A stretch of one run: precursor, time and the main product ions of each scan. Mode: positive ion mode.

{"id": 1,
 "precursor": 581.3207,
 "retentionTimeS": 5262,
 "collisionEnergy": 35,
 "peaks": [[179.0455, 6], [222.8825, 5], [238.1549, 6], [239.0269, 16], [265.0609, 6], [269.1970, 18], [287.1452, 91], [313.3260, 40], [341.3409, 100], [393.2509, 21], [411.2095, 65], [439.2758, 36], [447.3454, 8], [463.3664, 6], [464.7681, 6], [471.2404, 7], [473.0261, 20], [483.2615, 31], [521.3560, 6], [523.5099, 5], [545.3635, 6], [563.1897, 20]]}

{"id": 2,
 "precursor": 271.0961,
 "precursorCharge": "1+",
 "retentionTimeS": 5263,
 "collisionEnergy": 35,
 "peaks": [[203.0123, 100]]}

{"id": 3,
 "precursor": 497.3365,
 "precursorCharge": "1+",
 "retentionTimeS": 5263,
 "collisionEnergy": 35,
 "peaks": [[185.0939, 33], [479.3339, 100]]}

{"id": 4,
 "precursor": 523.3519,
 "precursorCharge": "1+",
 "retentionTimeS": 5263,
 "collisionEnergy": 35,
 "peaks": [[185.0103, 100], [186.0392, 28], [338.3806, 10], [505.4977, 4], [506.4297, 86]]}

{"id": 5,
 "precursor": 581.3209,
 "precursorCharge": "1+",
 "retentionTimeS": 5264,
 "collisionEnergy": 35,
 "peaks": [[167.0614, 6], [176.9870, 5], [209.1060, 4], [239.2262, 13], [240.1809, 7], [253.1650, 5], [267.3028, 9], [269.1993, 24], [283.0436, 6], [287.2897, 80], [310.0402, 5], [313.2222, 30], [341.2833, 100], [393.1626, 19], [411.1496, 63], [439.2398, 23], [465.1718, 15], [471.4905, 6], [472.6703, 14], [473.5287, 5], [483.1523, 31], [563.2286, 25]]}

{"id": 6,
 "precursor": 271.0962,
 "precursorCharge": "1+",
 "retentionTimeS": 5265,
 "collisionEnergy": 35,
 "peaks": [[203.0274, 100]]}

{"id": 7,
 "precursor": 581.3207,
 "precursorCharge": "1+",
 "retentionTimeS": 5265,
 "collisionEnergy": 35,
 "peaks": [[178.9598, 4], [222.9854, 5], [239.2309, 11], [240.1509, 5], [265.9735, 4], [267.9949, 6], [269.1039, 34], [287.2119, 87], [309.1827, 4], [313.2585, 31], [341.2946, 100], [393.1922, 26], [411.2149, 62], [439.3559, 35], [447.2631, 7], [465.1360, 13], [470.9305, 4], [472.0477, 7], [473.1088, 8], [483.1591, 26], [562.9134, 16], [563.5815, 8]]}

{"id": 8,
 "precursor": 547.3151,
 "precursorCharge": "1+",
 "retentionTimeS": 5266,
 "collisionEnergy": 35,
 "peaks": [[337.3628, 3], [405.3077, 66], [406.2667, 100], [407.4210, 8], [449.4456, 3], [529.3573, 13], [530.3079, 12]]}

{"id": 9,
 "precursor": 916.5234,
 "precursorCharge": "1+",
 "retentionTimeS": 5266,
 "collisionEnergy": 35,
 "peaks": [[313.0169, 29], [392.2470, 45], [451.5490, 31], [576.5223, 23], [618.2894, 94], [644.9789, 22], [669.4952, 20], [679.4008, 26], [683.2856, 32], [699.4604, 46], [718.4181, 39], [719.4176, 24], [722.2845, 19], [738.1874, 72], [752.2658, 54], [786.2520, 61], [787.1530, 27], [812.3206, 39], [849.1960, 81], [869.8627, 70], [872.1334, 100], [872.9430, 85]]}

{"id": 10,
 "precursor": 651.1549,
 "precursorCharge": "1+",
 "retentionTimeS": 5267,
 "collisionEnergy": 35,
 "peaks": [[271.0371, 100], [403.0365, 4], [433.0112, 4], [519.0551, 56], [565.1738, 5]]}

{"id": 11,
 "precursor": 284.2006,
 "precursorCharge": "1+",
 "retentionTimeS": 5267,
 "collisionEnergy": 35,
 "peaks": [[121.8779, 9], [129.9252, 24], [156.0036, 24], [157.0290, 100], [158.0612, 12], [168.1111, 7], [170.0010, 9], [172.0140, 6], [176.1548, 4], [184.0537, 4], [185.0561, 7], [185.9840, 17], [198.2040, 6], [199.0861, 12], [200.1292, 34], [214.0975, 4], [242.1794, 12], [254.2560, 7], [256.2004, 50], [265.2601, 4], [266.2382, 19], [270.2090, 5]]}

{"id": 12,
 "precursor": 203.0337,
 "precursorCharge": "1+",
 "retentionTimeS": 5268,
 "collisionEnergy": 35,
 "peaks": [[130.9732, 19], [133.0833, 5], [146.9437, 42], [158.9695, 100], [161.1115, 4], [175.0414, 30], [185.0401, 4]]}

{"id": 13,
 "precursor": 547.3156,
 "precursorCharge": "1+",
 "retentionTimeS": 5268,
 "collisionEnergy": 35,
 "peaks": [[406.3805, 8], [407.3392, 100], [531.2798, 7]]}

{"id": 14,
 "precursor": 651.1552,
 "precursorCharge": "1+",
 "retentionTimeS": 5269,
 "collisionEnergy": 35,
 "peaks": [[271.0709, 100], [433.0388, 6], [475.2045, 4], [518.5620, 4], [519.1859, 59], [565.2632, 4]]}

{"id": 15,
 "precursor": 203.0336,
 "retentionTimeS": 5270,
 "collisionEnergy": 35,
 "peaks": [[119.0436, 4], [131.0239, 21], [133.0755, 5], [146.9025, 50], [158.9639, 100], [160.9938, 4], [175.0535, 32], [185.1485, 5]]}

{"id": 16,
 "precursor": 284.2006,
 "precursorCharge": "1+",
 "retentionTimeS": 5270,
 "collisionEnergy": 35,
 "peaks": [[121.9724, 11], [129.9644, 24], [156.0388, 37], [157.0412, 100], [158.1277, 10], [161.0855, 7], [168.0029, 5], [170.1462, 11], [171.0928, 6], [172.0727, 8], [182.1928, 5], [185.0309, 7], [186.1039, 12], [198.1355, 6], [199.0686, 12], [200.1672, 45], [241.2046, 8], [242.2374, 16], [254.1177, 9], [256.1999, 52], [266.2444, 14], [270.1427, 7]]}

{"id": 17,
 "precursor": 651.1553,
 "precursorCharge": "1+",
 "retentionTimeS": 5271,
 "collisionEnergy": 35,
 "peaks": [[271.1153, 100], [433.1534, 4], [475.0247, 3], [519.1174, 61], [565.0861, 5]]}

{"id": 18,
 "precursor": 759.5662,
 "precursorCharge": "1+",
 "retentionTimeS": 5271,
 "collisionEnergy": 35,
 "peaks": [[281.0758, 58], [366.7928, 53], [389.3253, 40], [409.1234, 48], [417.2006, 50], [428.2349, 45], [429.0375, 42], [469.3799, 57], [549.9332, 54], [557.7766, 84], [561.5400, 88], [571.2540, 48], [576.8552, 41], [597.3935, 94], [598.8042, 42], [617.3913, 62], [619.5037, 55], [655.5682, 73], [712.7157, 99], [715.1589, 44], [716.5036, 51], [741.3155, 100]]}

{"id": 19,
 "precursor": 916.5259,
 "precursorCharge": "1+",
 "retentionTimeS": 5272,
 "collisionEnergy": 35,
 "peaks": [[526.5940, 13], [539.7190, 16], [557.7742, 13], [566.3735, 100], [570.2958, 16], [591.2940, 33], [616.6933, 16], [638.4450, 37], [798.4009, 19], [826.6561, 16], [843.1341, 18], [898.0870, 19]]}

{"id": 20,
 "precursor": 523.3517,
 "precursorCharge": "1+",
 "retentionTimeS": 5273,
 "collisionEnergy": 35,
 "peaks": [[185.0090, 100], [337.2866, 9], [505.3208, 76]]}

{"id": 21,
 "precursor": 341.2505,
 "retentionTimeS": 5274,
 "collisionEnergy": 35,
 "peaks": [[121.0733, 4], [181.1470, 4], [247.1998, 4], [323.2599, 100]]}

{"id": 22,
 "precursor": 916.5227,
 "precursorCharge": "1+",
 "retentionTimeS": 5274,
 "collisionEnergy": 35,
 "peaks": [[439.3127, 33], [449.3021, 100], [461.4358, 40], [517.5008, 21], [520.6012, 24], [540.4158, 33], [543.6020, 28], [557.5841, 47], [570.5098, 13], [653.4025, 80], [726.6462, 24], [757.2896, 22], [816.0426, 50], [852.2275, 62], [898.8146, 83]]}

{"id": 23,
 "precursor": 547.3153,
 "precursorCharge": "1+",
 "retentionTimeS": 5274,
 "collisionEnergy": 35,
 "peaks": [[296.3589, 4], [309.2624, 4], [320.3651, 3], [351.2417, 3], [381.3303, 3], [387.3889, 5], [405.3646, 93], [406.3429, 100], [407.3547, 3], [485.6732, 3], [503.1652, 4], [504.2690, 4], [529.3287, 18], [530.3594, 14]]}

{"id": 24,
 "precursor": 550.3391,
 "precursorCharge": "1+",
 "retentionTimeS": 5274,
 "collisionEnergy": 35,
 "peaks": [[407.3088, 42], [408.2743, 100], [531.5212, 10], [532.2997, 20]]}

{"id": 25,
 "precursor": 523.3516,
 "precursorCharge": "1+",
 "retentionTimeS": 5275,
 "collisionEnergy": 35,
 "peaks": [[185.0828, 100], [337.3899, 7], [505.4627, 66]]}

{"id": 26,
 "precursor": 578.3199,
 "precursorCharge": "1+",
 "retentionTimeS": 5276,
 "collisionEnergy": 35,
 "peaks": [[165.0426, 15], [177.0464, 39], [190.9934, 7], [206.9711, 16], [208.9565, 16], [219.1299, 5], [220.9699, 52], [237.1177, 100], [249.0684, 15], [251.0814, 12], [252.8403, 21], [265.0161, 59], [278.9182, 8], [280.9578, 28], [308.8987, 40], [325.0089, 9], [352.7983, 13], [453.0345, 10], [468.4564, 11], [470.7987, 70], [542.5610, 6], [560.6132, 7]]}

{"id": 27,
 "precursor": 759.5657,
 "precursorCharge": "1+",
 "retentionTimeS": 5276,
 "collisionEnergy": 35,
 "peaks": [[297.2816, 23], [309.2273, 27], [395.1776, 33], [397.3822, 20], [410.2780, 17], [423.1843, 23], [461.1044, 24], [462.2681, 64], [465.3680, 21], [473.4127, 26], [484.8849, 39], [499.6657, 32], [511.4575, 24], [548.6871, 21], [562.5201, 25], [575.5257, 19], [593.4149, 29], [629.0151, 47], [699.3122, 18], [701.6902, 17], [723.6684, 18], [741.3188, 100]]}

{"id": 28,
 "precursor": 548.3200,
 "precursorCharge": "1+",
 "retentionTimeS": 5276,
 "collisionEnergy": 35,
 "peaks": [[313.0326, 5], [407.2888, 26], [408.3287, 100], [504.9329, 5], [506.4030, 6], [531.1776, 10], [532.2953, 25], [533.1891, 6]]}

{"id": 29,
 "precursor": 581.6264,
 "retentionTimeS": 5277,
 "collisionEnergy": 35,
 "peaks": [[213.1758, 4], [267.1042, 3], [269.1356, 22], [273.3053, 3], [287.2879, 78], [313.3361, 32], [341.2308, 100], [393.3436, 21], [411.1540, 72], [417.2178, 5], [439.2766, 27], [447.2712, 9], [449.1865, 3], [465.2892, 17], [472.1675, 3], [483.1638, 40], [521.3179, 4], [537.2657, 3], [545.0718, 4], [547.6807, 4], [563.3494, 12], [564.1860, 7]]}

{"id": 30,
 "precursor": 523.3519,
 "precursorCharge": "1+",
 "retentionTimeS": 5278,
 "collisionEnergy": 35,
 "peaks": [[185.0168, 100], [505.3298, 75]]}

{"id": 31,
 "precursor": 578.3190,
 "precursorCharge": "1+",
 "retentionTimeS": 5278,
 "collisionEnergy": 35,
 "peaks": [[165.0714, 13], [177.0158, 39], [190.9765, 13], [207.0441, 11], [209.0754, 13], [220.9773, 40], [237.1682, 100], [249.1583, 9], [252.9823, 28], [264.9898, 57], [280.9506, 29], [296.9899, 7], [308.9615, 45], [324.8519, 16], [352.8378, 16], [368.7114, 7], [453.1642, 10], [468.8162, 12], [470.4072, 24], [471.0897, 64], [559.4629, 9], [560.3894, 11]]}

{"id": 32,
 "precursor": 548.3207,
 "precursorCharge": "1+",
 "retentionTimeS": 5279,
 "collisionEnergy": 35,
 "peaks": [[158.9656, 4], [239.0425, 3], [241.2538, 5], [283.2971, 5], [312.9662, 9], [313.8353, 4], [370.8304, 4], [407.4964, 51], [408.4191, 100], [423.7213, 3], [427.0240, 3], [491.4903, 6], [492.5202, 4], [505.4717, 5], [531.5665, 10], [532.4125, 29], [533.0861, 7]]}

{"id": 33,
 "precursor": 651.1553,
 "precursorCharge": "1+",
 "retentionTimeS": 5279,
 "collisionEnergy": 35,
 "peaks": [[271.0877, 100], [272.1957, 95], [434.1238, 6], [476.0435, 4], [519.2686, 27], [520.1646, 68], [566.2445, 10], [591.4933, 3], [633.4626, 5], [634.1725, 5]]}

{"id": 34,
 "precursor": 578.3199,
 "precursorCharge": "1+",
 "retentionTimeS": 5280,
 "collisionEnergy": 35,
 "peaks": [[165.1374, 9], [177.0688, 44], [190.8755, 8], [207.0467, 25], [209.0718, 18], [220.9852, 40], [237.1428, 100], [248.9603, 9], [251.0891, 22], [253.0234, 22], [265.0355, 57], [280.7433, 20], [296.6922, 11], [309.0096, 33], [324.9990, 21], [339.2144, 8], [340.9904, 8], [353.1799, 7], [469.0920, 9], [470.9180, 69], [560.5479, 16], [561.2249, 12]]}

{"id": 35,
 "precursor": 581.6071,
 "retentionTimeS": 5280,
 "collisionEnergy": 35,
 "peaks": [[212.9302, 7], [237.1434, 5], [249.0309, 5], [269.1626, 28], [287.2676, 100], [313.2766, 40], [341.2798, 95], [379.2268, 4], [393.1826, 28], [410.7507, 19], [411.3626, 70], [439.2613, 38], [447.1890, 7], [465.0274, 22], [477.3768, 6], [483.2417, 34], [521.5406, 5], [535.5245, 7], [537.1691, 9], [545.3327, 6], [563.3633, 27], [564.2451, 4]]}

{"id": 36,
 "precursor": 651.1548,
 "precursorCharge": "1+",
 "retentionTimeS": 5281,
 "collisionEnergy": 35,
 "peaks": [[271.1072, 100], [272.1308, 86], [433.2136, 5], [434.0777, 6], [519.1099, 25], [520.1425, 78], [523.5339, 4], [565.9883, 15], [591.4560, 5], [633.5184, 6], [634.5666, 4]]}

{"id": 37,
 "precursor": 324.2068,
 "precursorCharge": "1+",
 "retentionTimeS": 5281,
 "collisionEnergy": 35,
 "peaks": [[212.1391, 3], [268.1292, 100]]}

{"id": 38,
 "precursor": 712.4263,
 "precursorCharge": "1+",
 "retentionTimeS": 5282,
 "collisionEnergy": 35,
 "peaks": [[221.0230, 4], [252.8427, 6], [283.1134, 16], [307.2422, 29], [477.3442, 4], [490.9564, 4], [497.7950, 3], [515.3845, 100], [531.8282, 4], [532.9062, 22], [560.3849, 4], [586.4001, 3], [599.5028, 8], [600.4813, 7], [637.4750, 5], [645.3730, 3], [651.9713, 4], [654.5781, 5], [679.5007, 4], [688.6301, 3], [694.1608, 6], [694.7857, 7]]}

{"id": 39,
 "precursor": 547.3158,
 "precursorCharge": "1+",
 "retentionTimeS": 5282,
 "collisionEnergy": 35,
 "peaks": [[296.3621, 7], [381.3232, 3], [387.3516, 3], [405.3487, 100], [449.4948, 3], [485.2963, 3], [529.3102, 12]]}

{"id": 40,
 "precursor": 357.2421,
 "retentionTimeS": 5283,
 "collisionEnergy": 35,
 "peaks": [[148.9845, 5], [151.0492, 16], [174.9720, 4], [177.0511, 8], [187.1303, 7], [191.0917, 43], [203.1241, 7], [205.0711, 15], [219.0717, 5], [231.2440, 5], [241.1908, 10], [257.2857, 27], [259.1290, 50], [269.0668, 4], [273.1915, 13], [283.2302, 10], [297.3247, 8], [300.7133, 5], [310.7545, 6], [315.0872, 5], [325.3625, 8], [339.3428, 100]]}

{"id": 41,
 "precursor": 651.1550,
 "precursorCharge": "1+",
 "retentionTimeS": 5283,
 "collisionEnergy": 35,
 "peaks": [[271.0855, 93], [272.1293, 93], [403.6678, 4], [433.0479, 3], [434.1937, 9], [475.9996, 6], [501.5278, 4], [519.2320, 28], [520.1403, 100], [566.0777, 7], [591.3378, 4], [633.6821, 5], [634.4638, 5]]}

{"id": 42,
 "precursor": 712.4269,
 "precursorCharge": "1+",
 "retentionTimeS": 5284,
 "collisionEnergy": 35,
 "peaks": [[283.1676, 13], [307.2326, 12], [377.3081, 4], [483.4080, 3], [515.3457, 100], [531.8814, 4], [532.8571, 8], [599.6542, 5], [651.2204, 3], [666.8074, 4], [676.7263, 3], [693.2609, 7], [694.4581, 12]]}

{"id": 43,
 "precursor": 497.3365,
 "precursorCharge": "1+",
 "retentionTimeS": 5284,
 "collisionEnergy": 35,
 "peaks": [[185.0031, 32], [479.3737, 100]]}

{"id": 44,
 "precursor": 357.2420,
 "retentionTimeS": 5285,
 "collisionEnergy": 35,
 "peaks": [[149.0228, 8], [151.0989, 13], [161.1617, 10], [177.1660, 12], [190.1977, 5], [191.1420, 76], [205.1154, 11], [209.2076, 7], [219.2134, 7], [221.1768, 8], [225.1307, 5], [239.1613, 9], [241.1344, 27], [257.1129, 31], [259.1715, 100], [269.2285, 10], [273.2087, 30], [275.2605, 7], [283.2439, 9], [299.2023, 8], [301.2441, 7], [325.2244, 13]]}

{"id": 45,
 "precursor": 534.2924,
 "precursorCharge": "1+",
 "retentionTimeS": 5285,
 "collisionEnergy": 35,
 "peaks": [[164.9116, 21], [177.0911, 5], [207.0941, 16], [208.8248, 22], [220.9997, 15], [237.1421, 55], [252.9673, 9], [264.9182, 17], [281.0084, 17], [283.3068, 5], [296.8015, 12], [308.9861, 21], [324.3660, 6], [325.0978, 9], [368.8559, 4], [384.8167, 6], [424.9319, 22], [426.2556, 16], [426.8681, 100], [498.9289, 8], [516.0237, 10], [517.0106, 5]]}

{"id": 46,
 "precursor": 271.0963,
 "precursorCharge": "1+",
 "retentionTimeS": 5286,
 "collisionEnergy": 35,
 "peaks": [[202.9816, 100]]}

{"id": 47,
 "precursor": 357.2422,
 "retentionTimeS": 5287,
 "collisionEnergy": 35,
 "peaks": [[148.9901, 11], [151.0561, 12], [161.0584, 5], [174.9744, 6], [177.0559, 6], [189.2254, 8], [191.0767, 70], [201.1478, 5], [203.1754, 4], [205.0872, 20], [207.1321, 10], [241.1616, 15], [257.1473, 41], [259.2563, 63], [273.1469, 28], [275.1075, 5], [283.2727, 7], [287.1927, 4], [301.1772, 10], [321.3534, 5], [338.4040, 52], [339.2769, 100]]}

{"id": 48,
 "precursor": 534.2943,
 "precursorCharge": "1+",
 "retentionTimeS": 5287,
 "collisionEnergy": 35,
 "peaks": [[164.9816, 13], [177.1106, 7], [207.0532, 13], [208.9142, 18], [220.9336, 15], [237.0697, 64], [249.1304, 6], [251.0667, 6], [253.0117, 6], [264.8948, 13], [281.0272, 32], [296.8024, 10], [308.9738, 24], [324.8040, 13], [368.7646, 9], [384.7073, 7], [408.1522, 4], [424.9683, 24], [426.7523, 100], [456.4418, 4], [498.5106, 7], [516.3315, 8]]}

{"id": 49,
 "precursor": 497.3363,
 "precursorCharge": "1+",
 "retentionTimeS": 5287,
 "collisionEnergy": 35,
 "peaks": [[185.1218, 39], [479.3912, 100]]}

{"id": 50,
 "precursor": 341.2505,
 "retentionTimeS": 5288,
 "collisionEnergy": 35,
 "peaks": [[149.0925, 3], [181.0915, 4], [305.3013, 4], [323.1815, 100]]}

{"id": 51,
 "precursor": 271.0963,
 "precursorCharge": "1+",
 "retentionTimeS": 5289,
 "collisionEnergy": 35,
 "peaks": [[202.9817, 100]]}

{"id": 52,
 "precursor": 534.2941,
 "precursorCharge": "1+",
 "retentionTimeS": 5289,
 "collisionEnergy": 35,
 "peaks": [[165.0025, 21], [177.0119, 10], [207.1017, 16], [208.8407, 44], [220.9958, 23], [237.1328, 71], [251.1299, 4], [252.9505, 15], [265.0185, 17], [281.0161, 39], [295.0900, 4], [308.9103, 24], [324.9516, 19], [340.7935, 7], [368.8719, 8], [424.8820, 34], [426.3907, 29], [427.0212, 100], [456.5226, 7], [499.0204, 12], [516.4981, 12], [517.1826, 4]]}

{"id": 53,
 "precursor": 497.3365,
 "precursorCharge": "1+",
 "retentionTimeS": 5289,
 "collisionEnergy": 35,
 "peaks": [[185.0045, 34], [479.3703, 100]]}

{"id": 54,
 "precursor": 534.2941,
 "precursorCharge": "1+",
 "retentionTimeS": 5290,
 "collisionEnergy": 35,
 "peaks": [[165.1047, 18], [166.0167, 12], [208.8860, 25], [210.0098, 19], [220.9759, 17], [221.9426, 12], [237.0851, 36], [238.1061, 37], [253.0410, 12], [265.0894, 20], [280.8834, 15], [282.0748, 20], [297.7668, 13], [308.9832, 10], [326.0347, 12], [425.4704, 25], [426.3514, 29], [427.0483, 31], [427.9517, 100], [461.1983, 10], [499.4482, 22], [517.3626, 40]]}

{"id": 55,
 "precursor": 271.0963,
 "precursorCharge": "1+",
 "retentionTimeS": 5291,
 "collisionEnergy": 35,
 "peaks": [[203.0046, 100]]}

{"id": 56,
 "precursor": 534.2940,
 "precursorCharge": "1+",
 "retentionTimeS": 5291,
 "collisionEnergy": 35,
 "peaks": [[164.8947, 19], [165.9997, 13], [177.0592, 9], [208.9785, 26], [209.8872, 24], [220.9763, 10], [222.0499, 9], [237.0404, 45], [238.0854, 45], [280.8371, 16], [281.8214, 26], [309.0352, 14], [310.0505, 23], [324.8597, 11], [326.0198, 16], [425.0283, 17], [425.9478, 27], [427.0220, 52], [427.9366, 100], [499.7939, 8], [516.5374, 13], [517.3337, 32]]}

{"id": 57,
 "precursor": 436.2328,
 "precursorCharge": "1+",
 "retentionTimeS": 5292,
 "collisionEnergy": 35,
 "peaks": [[136.9889, 3], [177.0683, 7], [243.8555, 4], [263.2109, 5], [280.9495, 4], [323.0267, 4], [324.1057, 5], [334.2436, 3], [352.2754, 12], [374.4084, 5], [377.1680, 11], [378.4590, 9], [388.0559, 5], [389.6827, 8], [391.4689, 5], [399.9638, 3], [401.2136, 24], [417.6859, 18], [418.6994, 100]]}

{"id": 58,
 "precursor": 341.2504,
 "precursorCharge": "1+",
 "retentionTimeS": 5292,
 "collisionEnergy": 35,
 "peaks": [[121.0917, 4], [247.2809, 7], [305.2557, 4], [323.2150, 100]]}

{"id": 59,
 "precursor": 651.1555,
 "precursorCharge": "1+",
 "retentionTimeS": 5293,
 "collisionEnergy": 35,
 "peaks": [[271.0359, 100], [433.0620, 5], [475.1197, 4], [519.0768, 58], [565.0286, 5]]}

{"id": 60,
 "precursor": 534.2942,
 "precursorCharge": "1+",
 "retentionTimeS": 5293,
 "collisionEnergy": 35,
 "peaks": [[164.9682, 19], [206.9916, 13], [208.9913, 33], [209.9874, 23], [220.8884, 13], [221.9419, 16], [237.1236, 49], [238.0292, 47], [264.8940, 22], [266.0693, 16], [280.9718, 17], [282.0643, 45], [296.9927, 14], [297.9141, 13], [308.8713, 18], [310.0756, 18], [425.0162, 24], [426.1134, 30], [427.1986, 87], [428.0371, 100], [499.9347, 12], [517.4113, 30]]}

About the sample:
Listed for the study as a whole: Petroselinum crispum, blank sample
Instrument: LTQ-FT (Thermo Fisher Scientific)
Sample: cultivar: Paramount; treatment: greenhouse grown, 15N labeled; tissue: shoot; organism: Petroselinum crispum
Data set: LC-MS analysis of parsley
Repository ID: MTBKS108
